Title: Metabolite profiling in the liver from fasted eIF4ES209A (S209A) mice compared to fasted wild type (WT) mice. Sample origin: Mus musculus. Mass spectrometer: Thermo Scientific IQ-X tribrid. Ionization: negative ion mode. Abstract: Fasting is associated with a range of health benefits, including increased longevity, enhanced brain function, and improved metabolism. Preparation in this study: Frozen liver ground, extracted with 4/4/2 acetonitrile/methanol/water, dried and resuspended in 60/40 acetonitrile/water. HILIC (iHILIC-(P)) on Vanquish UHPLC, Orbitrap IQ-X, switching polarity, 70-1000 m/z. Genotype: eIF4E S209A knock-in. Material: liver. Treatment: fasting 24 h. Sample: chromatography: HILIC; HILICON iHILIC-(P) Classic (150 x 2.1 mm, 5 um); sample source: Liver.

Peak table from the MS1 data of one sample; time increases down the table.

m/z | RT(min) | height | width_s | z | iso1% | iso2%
220.976 | 9.12 | 1.4e4 | 9 | - | - | -
378.098 | 9.12 | 1.4e4 | 9 | - | - | -
199.001 | 9.15 | 3.4e4 | 9 | - | - | -
251.104 | 9.15 | 1.6e4 | 9 | - | - | -
207.114 | 9.15 | 1.6e4 | 9 | - | - | -
732.234 | 9.15 | 1.5e4 | 6 | - | - | -
74.025 | 9.18 | 1.7e5 | 69 | - | - | -
136.007 | 9.18 | 6.6e4 | 11 | - | - | -
217.980 | 9.18 | 4.9e4 | 11 | - | - | -
264.055 | 9.18 | 4.0e4 | 8 | - | - | -
254.034 | 9.18 | 2.1e4 | 6 | - | - | -
154.018 | 9.18 | 1.9e4 | 11 | - | - | -
356.186 | 9.18 | 1.7e4 | 8 | - | - | -
298.046 | 9.18 | 1.7e4 | 15 | - | - | -
266.009 | 9.18 | 1.3e4 | 11 | - | - | -
103.040 | 9.20 | 1.2e5 | 20 | 1 | 5 | -
212.033 | 9.20 | 9.9e4 | 9 | - | - | -
108.486 | 9.20 | 4.3e4 | 9 | - | - | -
481.050 | 9.20 | 3.1e4 | 11 | 1 | 17 | -
179.020 | 9.20 | 2.2e4 | 9 | - | - | -
565.089 | 9.20 | 1.5e4 | 11 | - | - | -
293.136 | 9.20 | 1.2e4 | 20 | - | - | -
321.080 | 9.20 | 1.1e4 | 8 | - | - | -
686.123 | 9.20 | 1.1e4 | 11 | - | - | -
111.020 | 9.23 | 6.5e4 | 153 | - | - | -
587.029 | 9.23 | 2.2e4 | 11 | 1 | 21 | -
351.105 | 9.23 | 1.8e4 | 9 | - | - | -
85.004 | 9.23 | 1.7e4 | 285 | - | - | -
130.931 | 9.23 | 1.4e4 | 241 | - | - | -
243.075 | 9.23 | 1.3e4 | 11 | - | - | -
141.261 | 9.23 | 1.2e4 | 11 | - | - | -
690.129 | 9.23 | 1.2e4 | 9 | - | - | -
453.020 | 9.23 | 9.8e3 | 8 | - | - | -
123.902 | 9.25 | 1.4e5 | 19 | - | - | -
125.900 | 9.25 | 6.3e4 | 17 | - | - | -
560.591 | 9.25 | 5.9e4 | 11 | 2 | 40 | -
91.030 | 9.25 | 5.2e4 | 53 | - | - | -
771.247 | 9.25 | 5.1e4 | 9 | 1 | 33 | -
373.391 | 9.25 | 3.8e4 | 11 | 3 | 41 | -
869.223 | 9.25 | 3.1e4 | 9 | 1 | 34 | -
